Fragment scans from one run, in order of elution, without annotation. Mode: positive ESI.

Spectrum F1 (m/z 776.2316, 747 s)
<msms>
<ion mz="91.0579" intensity="82"/>
<ion mz="149.0449" intensity="23"/>
<ion mz="167.0554" intensity="28"/>
<ion mz="223.0637" intensity="34"/>
<ion mz="225.0428" intensity="35"/>
<ion mz="227.0221" intensity="10"/>
<ion mz="239.0952" intensity="6"/>
<ion mz="268.9783" intensity="21"/>
<ion mz="281.0511" intensity="13"/>
<ion mz="283.0305" intensity="9"/>
<ion mz="285.0096" intensity="72"/>
<ion mz="299.0616" intensity="100"/>
<ion mz="303.0203" intensity="12"/>
<ion mz="341.0173" intensity="8"/>
<ion mz="342.9973" intensity="6"/>
<ion mz="344.9772" intensity="8"/>
<ion mz="355.0699" intensity="95"/>
<ion mz="359.0283" intensity="63"/>
<ion mz="371.1014" intensity="23"/>
<ion mz="373.0806" intensity="11"/>
<ion mz="429.0884" intensity="22"/>
<ion mz="445.1194" intensity="5"/>
</msms>

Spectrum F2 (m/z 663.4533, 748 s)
<msms>
<ion mz="327.0782" intensity="26"/>
<ion mz="383.1407" intensity="42"/>
<ion mz="439.2033" intensity="65"/>
<ion mz="495.2663" intensity="100"/>
<ion mz="551.3289" intensity="44"/>
<ion mz="607.3920" intensity="23"/>
<ion mz="663.4570" intensity="5"/>
</msms>

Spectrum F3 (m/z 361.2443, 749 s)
<msms>
<ion mz="85.1016" intensity="2"/>
<ion mz="102.9527" intensity="1"/>
<ion mz="104.9684" intensity="12"/>
<ion mz="121.1034" intensity="1"/>
<ion mz="122.9788" intensity="10"/>
<ion mz="134.1301" intensity="1"/>
<ion mz="206.8642" intensity="1"/>
<ion mz="346.0603" intensity="1"/>
<ion mz="361.2447" intensity="100"/>
</msms>

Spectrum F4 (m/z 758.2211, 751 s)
<msms>
<ion mz="91.0579" intensity="34"/>
<ion mz="149.0449" intensity="23"/>
<ion mz="167.0555" intensity="35"/>
<ion mz="221.0844" intensity="11"/>
<ion mz="225.0431" intensity="21"/>
<ion mz="227.0222" intensity="4"/>
<ion mz="239.0950" intensity="25"/>
<ion mz="281.0510" intensity="15"/>
<ion mz="283.0307" intensity="6"/>
<ion mz="285.0096" intensity="10"/>
<ion mz="299.0617" intensity="100"/>
<ion mz="341.0179" intensity="4"/>
<ion mz="342.9967" intensity="4"/>
<ion mz="344.9763" intensity="20"/>
<ion mz="355.0702" intensity="14"/>
<ion mz="359.0284" intensity="39"/>
<ion mz="415.0371" intensity="13"/>
<ion mz="429.0891" intensity="10"/>
<ion mz="503.1082" intensity="4"/>
</msms>

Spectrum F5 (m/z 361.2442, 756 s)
<msms>
<ion mz="85.1017" intensity="3"/>
<ion mz="102.9526" intensity="2"/>
<ion mz="104.9684" intensity="13"/>
<ion mz="122.9787" intensity="10"/>
<ion mz="207.8307" intensity="1"/>
<ion mz="232.0168" intensity="1"/>
<ion mz="314.2427" intensity="1"/>
<ion mz="361.2446" intensity="100"/>
</msms>

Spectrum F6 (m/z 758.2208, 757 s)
<msms>
<ion mz="91.0579" intensity="37"/>
<ion mz="149.0450" intensity="23"/>
<ion mz="167.0555" intensity="33"/>
<ion mz="221.0844" intensity="12"/>
<ion mz="225.0430" intensity="21"/>
<ion mz="227.0222" intensity="4"/>
<ion mz="239.0950" intensity="23"/>
<ion mz="281.0513" intensity="15"/>
<ion mz="283.0303" intensity="7"/>
<ion mz="285.0095" intensity="10"/>
<ion mz="299.0618" intensity="100"/>
<ion mz="324.9864" intensity="3"/>
<ion mz="341.0176" intensity="4"/>
<ion mz="342.9975" intensity="4"/>
<ion mz="344.9766" intensity="16"/>
<ion mz="355.0700" intensity="13"/>
<ion mz="359.0285" intensity="36"/>
<ion mz="415.0366" intensity="13"/>
<ion mz="429.0890" intensity="10"/>
<ion mz="503.1071" intensity="4"/>
</msms>

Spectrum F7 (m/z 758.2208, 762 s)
<msms>
<ion mz="91.0579" intensity="34"/>
<ion mz="149.0449" intensity="21"/>
<ion mz="167.0554" intensity="32"/>
<ion mz="221.0844" intensity="11"/>
<ion mz="225.0429" intensity="19"/>
<ion mz="227.0221" intensity="4"/>
<ion mz="239.0947" intensity="24"/>
<ion mz="281.0510" intensity="15"/>
<ion mz="283.0302" intensity="5"/>
<ion mz="285.0098" intensity="8"/>
<ion mz="299.0616" intensity="100"/>
<ion mz="341.0164" intensity="4"/>
<ion mz="342.9962" intensity="3"/>
<ion mz="344.9762" intensity="16"/>
<ion mz="355.0697" intensity="13"/>
<ion mz="359.0283" intensity="40"/>
<ion mz="415.0360" intensity="12"/>
<ion mz="429.0891" intensity="11"/>
<ion mz="503.1064" intensity="5"/>
</msms>

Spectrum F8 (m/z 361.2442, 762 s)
<msms>
<ion mz="80.9482" intensity="1"/>
<ion mz="85.1017" intensity="2"/>
<ion mz="102.9530" intensity="1"/>
<ion mz="104.9684" intensity="12"/>
<ion mz="122.9788" intensity="10"/>
<ion mz="339.2157" intensity="1"/>
<ion mz="361.2446" intensity="100"/>
</msms>

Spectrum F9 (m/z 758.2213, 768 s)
<msms>
<ion mz="91.0580" intensity="33"/>
<ion mz="149.0449" intensity="22"/>
<ion mz="167.0556" intensity="36"/>
<ion mz="221.0840" intensity="13"/>
<ion mz="225.0432" intensity="21"/>
<ion mz="227.0214" intensity="4"/>
<ion mz="239.0948" intensity="25"/>
<ion mz="281.0511" intensity="15"/>
<ion mz="283.0303" intensity="6"/>
<ion mz="285.0106" intensity="10"/>
<ion mz="295.1042" intensity="3"/>
<ion mz="299.0618" intensity="100"/>
<ion mz="341.0176" intensity="3"/>
<ion mz="344.9768" intensity="14"/>
<ion mz="355.0695" intensity="13"/>
<ion mz="359.0288" intensity="43"/>
<ion mz="415.0372" intensity="13"/>
<ion mz="429.0906" intensity="9"/>
<ion mz="503.1067" intensity="7"/>
</msms>

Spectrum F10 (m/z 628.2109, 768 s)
<msms>
<ion mz="91.0579" intensity="23"/>
<ion mz="149.0449" intensity="20"/>
<ion mz="167.0555" intensity="28"/>
<ion mz="221.0845" intensity="23"/>
<ion mz="223.0637" intensity="28"/>
<ion mz="225.0426" intensity="86"/>
<ion mz="225.0603" intensity="29"/>
<ion mz="227.0221" intensity="20"/>
<ion mz="229.0014" intensity="3"/>
<ion mz="239.0949" intensity="48"/>
<ion mz="243.0699" intensity="21"/>
<ion mz="281.0506" intensity="15"/>
<ion mz="283.0298" intensity="5"/>
<ion mz="285.0091" intensity="3"/>
<ion mz="295.1031" intensity="11"/>
<ion mz="299.0615" intensity="100"/>
<ion mz="355.0696" intensity="7"/>
<ion mz="359.0278" intensity="5"/>
<ion mz="369.1225" intensity="9"/>
<ion mz="373.0966" intensity="3"/>
</msms>

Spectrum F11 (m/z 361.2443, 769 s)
<msms>
<ion mz="85.1017" intensity="2"/>
<ion mz="90.9162" intensity="1"/>
<ion mz="102.9526" intensity="2"/>
<ion mz="104.9685" intensity="13"/>
<ion mz="111.9580" intensity="1"/>
<ion mz="122.9790" intensity="9"/>
<ion mz="142.1602" intensity="1"/>
<ion mz="341.3829" intensity="1"/>
<ion mz="361.2447" intensity="100"/>
</msms>

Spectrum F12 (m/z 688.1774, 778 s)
<msms>
<ion mz="91.0579" intensity="75"/>
<ion mz="149.0455" intensity="13"/>
<ion mz="167.0552" intensity="25"/>
<ion mz="221.0852" intensity="14"/>
<ion mz="223.0637" intensity="16"/>
<ion mz="225.0422" intensity="67"/>
<ion mz="225.0606" intensity="11"/>
<ion mz="227.0217" intensity="23"/>
<ion mz="239.0950" intensity="17"/>
<ion mz="243.0693" intensity="8"/>
<ion mz="268.9789" intensity="11"/>
<ion mz="285.0097" intensity="46"/>
<ion mz="299.0606" intensity="85"/>
<ion mz="314.2363" intensity="7"/>
<ion mz="341.0181" intensity="6"/>
<ion mz="342.9966" intensity="10"/>
<ion mz="344.9758" intensity="9"/>
<ion mz="355.0696" intensity="74"/>
<ion mz="359.0279" intensity="100"/>
<ion mz="415.0417" intensity="7"/>
<ion mz="418.9954" intensity="13"/>
<ion mz="429.0875" intensity="33"/>
</msms>

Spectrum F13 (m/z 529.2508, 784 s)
<msms>
<ion mz="198.9743" intensity="70"/>
<ion mz="437.2040" intensity="100"/>
<ion mz="529.2516" intensity="44"/>
</msms>

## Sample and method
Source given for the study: environmental samples
Instrument: Q Exactive
Preparation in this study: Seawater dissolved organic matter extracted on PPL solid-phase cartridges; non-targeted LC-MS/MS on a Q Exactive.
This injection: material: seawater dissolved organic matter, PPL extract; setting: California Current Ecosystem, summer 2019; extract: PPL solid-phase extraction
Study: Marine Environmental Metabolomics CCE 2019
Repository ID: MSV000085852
